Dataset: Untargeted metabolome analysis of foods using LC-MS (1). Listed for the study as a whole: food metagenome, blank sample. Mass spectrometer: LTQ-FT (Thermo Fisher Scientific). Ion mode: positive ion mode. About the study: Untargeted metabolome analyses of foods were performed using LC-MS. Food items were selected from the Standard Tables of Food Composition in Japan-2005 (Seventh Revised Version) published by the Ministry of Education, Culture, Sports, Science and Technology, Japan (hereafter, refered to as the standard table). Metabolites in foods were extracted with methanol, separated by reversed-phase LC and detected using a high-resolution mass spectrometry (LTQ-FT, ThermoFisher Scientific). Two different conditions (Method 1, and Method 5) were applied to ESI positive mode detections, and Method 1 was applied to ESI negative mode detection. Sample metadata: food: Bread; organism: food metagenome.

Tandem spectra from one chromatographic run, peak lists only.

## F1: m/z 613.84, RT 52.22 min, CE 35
262.323	26
302.145	31
357.308	20
407.298	23
486.463	20
488.477	27
584.575	100
585.536	21
595.440	29
604.560	21

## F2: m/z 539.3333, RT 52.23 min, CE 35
455.414	21
467.468	4
485.380	16
503.230	14
521.300	100

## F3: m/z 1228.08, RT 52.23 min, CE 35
498.141	20
544.123	21
888.554	34
906.382	14
942.585	18
1013.085	100
1195.140	63
1199.332	45
1202.035	41
1218.467	78

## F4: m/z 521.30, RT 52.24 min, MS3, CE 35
437.357	4
443.416	5
449.364	4
455.390	100
467.319	11
485.382	66
503.365	41

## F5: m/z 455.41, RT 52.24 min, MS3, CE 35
134.155	10
183.758	3
255.138	5
359.188	6
437.429	100

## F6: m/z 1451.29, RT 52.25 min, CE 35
535.106	35
892.324	51
1045.525	17
1049.148	10
1099.113	26
1120.948	23
1177.453	7
1288.227	27
1390.631	100
1423.003	13

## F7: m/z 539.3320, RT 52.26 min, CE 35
455.439	20
485.408	21
503.396	14
521.356	100

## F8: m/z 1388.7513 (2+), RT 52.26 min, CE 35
1856.739	13
1885.942	14
1897.169	8
1909.931	14
1915.015	8
1942.924	11
1943.991	100
1966.221	74
1980.105	36
1988.276	54

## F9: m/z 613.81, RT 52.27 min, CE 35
354.933	53
376.258	16
430.080	68
517.445	100
529.549	36

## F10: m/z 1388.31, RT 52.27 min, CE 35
1136.688	15
1197.188	44
1216.825	56
1268.718	35
1283.952	70
1353.564	100

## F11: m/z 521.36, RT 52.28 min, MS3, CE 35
437.370	3
443.270	5
449.306	3
450.457	2
455.357	97
467.475	12
485.423	100
503.364	36

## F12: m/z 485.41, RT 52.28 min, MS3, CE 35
219.378	3
220.162	10
242.282	2
269.327	6
335.050	2
340.203	7
449.429	93
467.330	100
